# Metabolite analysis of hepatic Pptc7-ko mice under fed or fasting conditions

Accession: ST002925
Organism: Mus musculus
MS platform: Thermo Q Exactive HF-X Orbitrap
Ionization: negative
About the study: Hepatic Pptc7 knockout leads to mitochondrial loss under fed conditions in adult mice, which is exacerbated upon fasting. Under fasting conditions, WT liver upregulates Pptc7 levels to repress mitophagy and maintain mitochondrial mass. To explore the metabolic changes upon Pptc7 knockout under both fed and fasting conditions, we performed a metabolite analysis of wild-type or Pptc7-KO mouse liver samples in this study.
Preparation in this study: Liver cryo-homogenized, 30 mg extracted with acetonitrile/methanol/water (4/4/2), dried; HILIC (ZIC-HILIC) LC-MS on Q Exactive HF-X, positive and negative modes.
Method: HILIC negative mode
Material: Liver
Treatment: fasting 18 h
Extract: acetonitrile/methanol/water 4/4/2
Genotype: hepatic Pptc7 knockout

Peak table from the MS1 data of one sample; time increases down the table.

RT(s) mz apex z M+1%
483 286.9122 2.9e6 - -
483 130.8885 2.6e6 - -
483 288.9091 1.3e6 - -
484 118.9687 3.1e6 - -
484 578.3031 1.2e6 - -
484 176.9805 1.1e6 - -
484 297.2437 9.7e5 1 20
484 164.8387 6.7e6 - -
484 192.9582 4.9e6 - -
484 119.9461 4.4e6 - -
484 135.8940 4.3e6 - -
484 254.0802 4.0e6 - -
484 166.8351 3.4e6 - -
484 558.3342 3.3e6 1 32
484 186.9242 1.9e6 - -
484 191.0193 1.8e6 - -
484 121.9432 1.7e6 - -
484 138.8594 1.7e6 - -
484 137.8911 1.5e6 - -
484 146.0815 1.4e6 - -
484 159.0292 1.4e6 - -
484 168.8316 1.4e6 - -
484 602.3473 1.3e6 1 26
484 98.9481 1.3e6 - -
484 161.8418 1.2e6 - -
484 258.0558 1.2e6 - -
484 85.0285 1.1e6 - -
484 88.0395 1.1e6 - -
484 256.0594 1.0e6 - -
484 115.0392 1.0e6 - -
484 101.0235 9.4e5 - -
484 528.3100 9.4e5 1 29
484 261.0550 9.0e5 - -
484 224.8033 8.3e5 - -
484 233.0300 7.4e5 - -
485 129.0186 6.5e6 1 5
485 84.9502 6.0e6 - -
485 71.0128 5.2e6 1 4
485 155.8650 4.6e6 - -
485 226.0122 4.4e6 - -
485 189.8612 3.4e6 - -
485 201.8017 3.4e6 - -
485 191.8578 3.0e6 - -
485 135.9702 3.0e6 - -
485 174.8390 2.9e6 - -
485 145.0135 2.7e6 - -
485 172.8419 2.5e6 - -
485 228.0091 1.4e6 - -
485 193.8152 1.4e6 - -
485 256.0771 1.3e6 - -
485 124.9872 1.3e6 - -
485 193.8537 1.2e6 - -
485 124.0065 1.1e6 - -
485 170.8326 1.0e6 - -
485 556.3191 9.9e5 - -
485 176.8361 9.3e5 - -
485 137.9859 8.5e5 - -
485 194.9055 8.5e5 - -
485 154.8681 8.3e5 - -
485 226.7736 8.3e5 - -
485 216.8803 8.2e5 - -
485 96.9689 7.8e5 - -
485 119.9752 7.2e5 - -
485 115.0028 7.2e5 - -
485 157.8620 7.0e5 - -
485 295.2281 6.8e5 - -
485 508.3412 5.0e6 1 31
485 192.8559 4.4e6 - -
485 144.8656 1.8e6 - -
485 171.8308 1.7e6 - -
485 243.8993 1.2e6 - -
485 146.8627 9.7e5 - -
485 194.8529 8.6e5 - -
485 213.8796 7.6e5 - -
485 225.9265 7.6e5 - -
486 580.3630 5.7e6 1 32
486 235.9535 5.2e6 - -
486 506.3257 2.0e6 1 23
486 187.8605 1.6e6 - -
486 269.2123 1.3e6 1 16
486 126.9042 1.2e6 - -
486 130.9914 1.1e6 - -
486 271.2280 9.5e5 - -
486 217.8780 9.5e5 - -
486 189.8573 8.2e5 - -
486 143.1071 9.7e5 - -
486 568.3629 7.8e5 - -
487 504.3102 3.2e6 1 28
487 155.8734 2.2e6 - -
487 157.8714 1.2e6 - -
487 190.0353 6.8e5 - -
488 281.0992 2.4e6 1 9
488 599.3212 1.7e6 1 33
488 116.9277 1.4e6 - -
488 537.3316 9.0e5 - -
488 531.3059 8.3e5 - -
488 171.0269 7.0e5 - -
488 201.1129 4.6e6 1 9
488 253.0314 2.2e6 - -
488 636.3503 2.0e6 1 27
488 557.3216 1.8e6 - -
488 158.9384 1.7e6 - -
488 241.1809 1.1e6 1 19
488 540.3316 8.8e5 1 33
488 140.9850 8.3e5 - -
488 478.2943 6.9e5 - -
489 167.9311 1.9e6 - -
489 552.3316 1.4e6 1 35
490 114.9354 9.1e5 - -
490 125.8993 1.5e6 - -
491 123.9012 3.2e6 - -
491 322.0611 1.2e6 1 15
491 143.0203 1.1e6 - -
491 246.0748 2.8e6 1 13
491 141.0464 6.5e5 - -
492 120.0375 1.4e6 - -
492 98.9482 1.3e6 - -
492 147.0443 1.3e6 - -
493 130.0502 1.3e6 1 8
494 140.9849 8.6e5 - -
495 80.9643 2.7e6 - -
495 140.9075 2.5e6 - -
495 141.1234 1.7e6 - -
495 146.8496 1.5e6 - -
495 147.0793 1.0e6 - -
495 146.9077 1.0e6 - -
495 141.1269 7.4e5 - -
495 79.9564 2.0e6 - -
495 84.9502 1.6e6 - -
495 110.9749 1.1e6 - -
495 111.9463 6.8e5 - -
497 127.0005 2.9e6 - -
498 114.9354 9.8e5 - -
498 199.0972 1.3e6 1 7
500 116.0246 2.1e6 1 9
500 91.0292 1.3e6 - -
500 85.0034 1.3e6 - -
500 160.0609 8.2e5 - -
500 99.0078 1.5e6 1 6
500 130.1814 1.3e6 1 8
500 115.0756 8.8e5 - -
500 141.0471 6.6e5 - -
501 129.9904 2.4e6 - -
501 130.1131 1.1e6 - -
501 130.1845 8.1e5 1 14
502 288.0767 6.6e6 1 10
502 208.9343 3.7e6 - -
502 283.1640 2.8e6 1 13
502 359.1502 1.6e6 1 20
502 215.0647 1.5e6 1 6
502 272.0992 1.5e6 1 19
502 370.0797 1.3e6 1 13
502 210.9312 1.3e6 - -
502 286.9121 1.2e6 - -
502 188.0455 1.1e6 - -
502 130.9564 1.1e6 - -
502 294.0937 9.8e5 - -
502 187.0970 9.4e5 - -
502 140.9856 8.7e5 - -
502 378.1206 7.0e5 - -
502 171.0656 6.5e5 - -
503 226.0750 3.6e6 1 5
503 304.0528 1.1e6 1 9
503 131.0839 1.0e6 - -
503 441.1534 7.1e5 1 24
503 296.6170 1.8e6 2 32
504 116.0245 1.8e6 - -
506 313.9311 3.0e6 - -
506 132.8670 2.3e6 - -
506 391.9085 7.4e5 1 26
507 116.0245 2.2e6 - -
507 124.0008 1.2e6 - -
507 98.9481 1.1e6 - -
507 126.9042 1.0e6 - -
507 140.9857 1.0e6 - -
510 218.1031 1.3e6 1 14
511 285.0858 1.4e6 1 15
511 116.0497 8.9e5 - -
512 296.6171 2.9e6 2 35
512 594.2423 6.6e5 1 35
513 282.0845 2.2e6 1 11
513 141.1235 1.0e6 - -
513 124.0065 9.6e5 - -
513 99.0078 1.2e6 - -
513 129.9902 1.1e6 - -
514 234.9757 2.0e6 - -
514 253.0314 1.9e6 - -
515 288.0768 5.0e6 1 8
515 370.0797 1.3e6 1 14
515 272.0993 1.0e6 1 21
515 226.0122 9.2e5 - -
515 446.0658 6.9e5 - -
515 307.0471 6.4e5 - -
516 99.0078 1.0e6 - -
517 120.0375 1.5e6 - -
517 621.3351 9.7e5 1 34
517 147.0792 8.6e5 - -
517 317.9767 8.1e5 - -
518 119.9461 1.1e6 - -
519 235.9735 5.7e6 1 6
